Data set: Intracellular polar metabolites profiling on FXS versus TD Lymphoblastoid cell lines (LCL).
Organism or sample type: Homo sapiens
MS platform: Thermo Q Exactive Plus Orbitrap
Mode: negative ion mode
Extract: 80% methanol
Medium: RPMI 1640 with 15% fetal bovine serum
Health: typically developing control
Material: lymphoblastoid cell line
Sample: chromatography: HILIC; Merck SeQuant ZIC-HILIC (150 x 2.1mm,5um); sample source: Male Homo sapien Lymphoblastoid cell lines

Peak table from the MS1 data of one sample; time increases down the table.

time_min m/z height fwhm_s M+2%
13.65 138.066 1.1e5 6 -
13.65 184.062 1.0e5 12 -
13.65 135.030 1.0e5 7 -
13.65 116.024 1.0e5 9 -
13.65 228.089 1.0e5 3 -
13.65 123.019 1.0e5 12 -
13.65 158.046 9.9e4 10 -
13.65 120.019 9.9e4 10 -
13.65 178.061 9.7e4 9 -
13.65 134.071 9.4e4 12 -
13.65 191.057 9.4e4 9 -
13.65 147.030 7.4e4 7 -
13.65 225.089 7.4e4 6 -
13.65 177.041 7.2e4 7 -
13.65 96.055 6.8e4 9 -
13.65 159.030 6.7e4 4 -
13.65 124.972 6.6e4 19 -
13.65 174.078 6.6e4 12 -
13.65 165.077 6.4e4 9 -
13.65 212.094 6.4e4 9 -
13.65 203.093 6.4e4 9 -
13.65 183.067 6.3e4 9 -
13.65 158.035 6.2e4 4 -
13.65 162.030 6.2e4 7 -
13.65 200.057 6.0e4 10 -
13.65 164.082 5.8e4 7 -
13.65 203.057 5.6e4 9 -
13.65 165.041 5.6e4 13 -
13.65 232.084 5.5e4 3 -
13.65 199.062 5.2e4 9 -
13.65 241.084 5.2e4 4 -
13.65 141.030 5.1e4 9 -
13.65 153.030 4.8e4 41 -
13.65 217.073 4.8e4 6 -
13.65 149.035 4.5e4 12 -
13.65 226.073 4.5e4 9 -
13.65 230.068 4.2e4 4 -
13.70 114.055 4.3e5 7 -
13.70 136.051 3.8e5 4 -
13.70 80.964 2.0e5 47 -
13.70 125.899 5.6e4 6 -
13.72 131.035 2.7e5 6 -
13.72 125.035 2.0e5 13 -
13.72 138.066 1.1e5 4 -
13.72 94.003 9.3e4 7 -
13.72 160.062 7.7e4 12 -
13.72 84.019 6.7e4 9 -
13.72 167.057 4.9e4 10 -
13.84 131.035 3.5e5 6 -
13.84 121.040 3.4e5 6 -
13.84 136.051 3.4e5 6 -
13.84 216.089 1.1e5 7 -
13.84 158.046 8.5e4 7 -
13.84 119.060 5.3e4 9 -
13.87 123.027 4.3e5 6 -
13.87 116.024 9.3e4 7 -
13.87 191.057 8.6e4 7 -
13.87 120.019 7.8e4 23 -
13.87 176.046 6.3e4 15 -
13.87 200.094 6.1e4 15 -
13.87 147.030 5.4e4 7 -
13.87 218.068 5.3e4 9 -
13.87 199.073 5.1e4 6 -
13.87 151.062 5.0e4 15 -
13.87 162.030 4.8e4 6 -
13.87 229.084 4.6e4 7 -
13.87 230.105 4.2e4 6 -
13.89 125.899 4.4e4 10 -
13.94 157.116 5.3e4 23 -
13.96 200.057 6.3e4 15 -
13.96 159.030 5.6e4 7 -
13.96 135.067 4.6e4 6 -
13.96 154.061 4.3e4 20 -
13.96 191.093 4.2e4 15 -
13.99 136.051 3.9e5 18 -
13.99 133.051 3.0e5 15 -
13.99 130.040 2.8e5 7 -
13.99 172.062 1.9e5 7 -
13.99 187.062 1.8e5 15 -
13.99 93.008 1.6e5 18 -
13.99 119.024 1.4e5 15 -
13.99 177.077 1.3e5 16 -
13.99 214.073 1.1e5 6 -
13.99 201.078 1.1e5 7 -
13.99 184.062 1.1e5 7 -
13.99 188.057 9.7e4 7 -
13.99 138.030 9.2e4 15 -
13.99 191.057 9.0e4 4 -
13.99 228.089 8.5e4 3 -
13.99 135.030 8.0e4 13 -
13.99 135.055 8.0e4 7 -
13.99 213.089 7.7e4 9 -
13.99 178.061 7.6e4 7 -
13.99 183.067 7.5e4 7 -
13.99 210.078 7.4e4 7 -
13.99 193.073 7.3e4 9 -
13.99 225.089 7.2e4 4 -
13.99 205.073 7.0e4 13 -
13.99 203.057 6.7e4 13 -
13.99 174.067 6.7e4 9 -
13.99 174.078 6.4e4 6 -
13.99 164.082 5.6e4 13 -
13.99 162.078 5.6e4 15 -
13.99 196.062 5.6e4 9 -
13.99 132.019 5.5e4 16 -
13.99 241.084 5.4e4 4 -
13.99 149.035 5.3e4 13 -
13.99 135.019 5.2e4 9 -
13.99 232.084 5.2e4 4 -
13.99 211.073 5.1e4 6 -
13.99 223.074 4.9e4 3 -
13.99 158.035 4.8e4 16 -
13.99 242.105 4.8e4 4 -
13.99 229.084 4.7e4 6 -
13.99 172.051 4.7e4 6 -
13.99 177.041 4.4e4 7 -
13.99 125.899 4.3e4 9 -
13.99 226.073 4.3e4 7 -
13.99 137.046 4.2e4 10 -
13.99 213.078 4.2e4 9 -
13.99 239.105 4.2e4 4 -
14.01 88.039 3.3e5 45 -
14.01 74.992 2.6e5 16 -
14.04 73.028 3.1e5 50 -
14.04 152.926 4.5e4 102 -
14.09 94.992 2.7e5 28 -
14.09 157.129 4.7e4 9 -
14.11 74.992 2.8e5 19 -
14.11 116.079 2.0e5 44 -
14.11 137.046 6.2e4 9 -
14.11 84.019 6.0e4 15 -
14.13 160.062 7.6e4 28 -
14.13 126.030 4.3e4 12 -
14.16 121.040 3.8e5 23 -
14.16 91.029 3.8e5 7 -
14.16 87.007 1.8e5 38 -
14.16 94.003 1.1e5 13 -
14.16 138.066 8.2e4 7 -
14.16 162.078 6.5e4 6 -
14.16 147.030 5.4e4 12 -
14.16 203.093 5.1e4 7 -
14.16 165.041 4.6e4 31 -
14.18 88.039 3.0e5 19 -
14.18 125.899 4.3e4 15 -
14.23 136.051 2.7e5 7 -
14.23 131.035 2.1e5 6 -
14.26 123.027 4.1e5 26 -
14.28 176.941 1.2e5 209 -
14.31 114.055 3.9e5 4 -
14.31 143.915 1.7e5 72 -
14.31 216.934 5.1e4 158 -
14.33 71.012 1.5e5 117 -
14.33 131.035 1.2e5 9 -
14.33 148.061 4.2e4 25 -
14.38 136.051 2.0e5 6 -
14.38 138.066 5.4e4 9 -
14.38 157.129 4.4e4 12 -
14.40 91.029 2.1e5 12 -
14.40 84.019 4.6e4 6 -
14.43 114.055 4.3e5 7 -
14.43 134.894 4.0e5 20 -
14.43 117.928 2.8e5 35 -
14.43 80.964 2.2e5 9 -
14.43 131.035 2.1e5 6 -
14.43 122.032 6.8e4 96 -
14.43 158.046 4.3e4 10 -
14.45 101.060 2.8e5 18 -
14.50 134.894 4.5e5 6 -
14.50 116.079 2.4e5 63 -
14.50 87.007 2.0e5 42 -
14.50 157.129 5.0e4 9 -
14.52 91.029 3.4e5 7 -
14.52 92.024 3.3e5 15 -
14.52 158.046 6.7e4 29 -
14.55 136.051 3.6e5 7 -
14.55 131.035 2.8e5 7 -
14.55 94.003 1.1e5 16 -
14.55 138.066 1.1e5 6 -
14.55 135.030 8.5e4 19 -
14.55 184.062 8.4e4 37 -
14.55 84.019 7.3e4 15 -
14.55 160.062 6.8e4 18 -
14.55 132.019 5.7e4 28 -
14.55 164.082 5.2e4 18 -
14.55 157.116 5.2e4 22 -
14.55 126.030 5.2e4 35 -
14.55 104.024 5.1e4 15 -
14.55 98.035 4.8e4 23 -
14.55 72.992 4.8e4 26 -
14.55 153.030 4.8e4 13 -
14.55 115.014 4.7e4 16 -
14.55 151.062 4.5e4 32 -
14.55 177.041 4.4e4 18 -
14.55 204.089 4.2e4 19 -
14.60 91.029 3.2e5 4 -
14.62 117.928 3.5e5 20 -
14.62 92.024 3.2e5 7 -
14.62 196.903 6.4e4 96 -
14.62 147.030 5.9e4 13 -
14.62 158.035 5.9e4 10 -
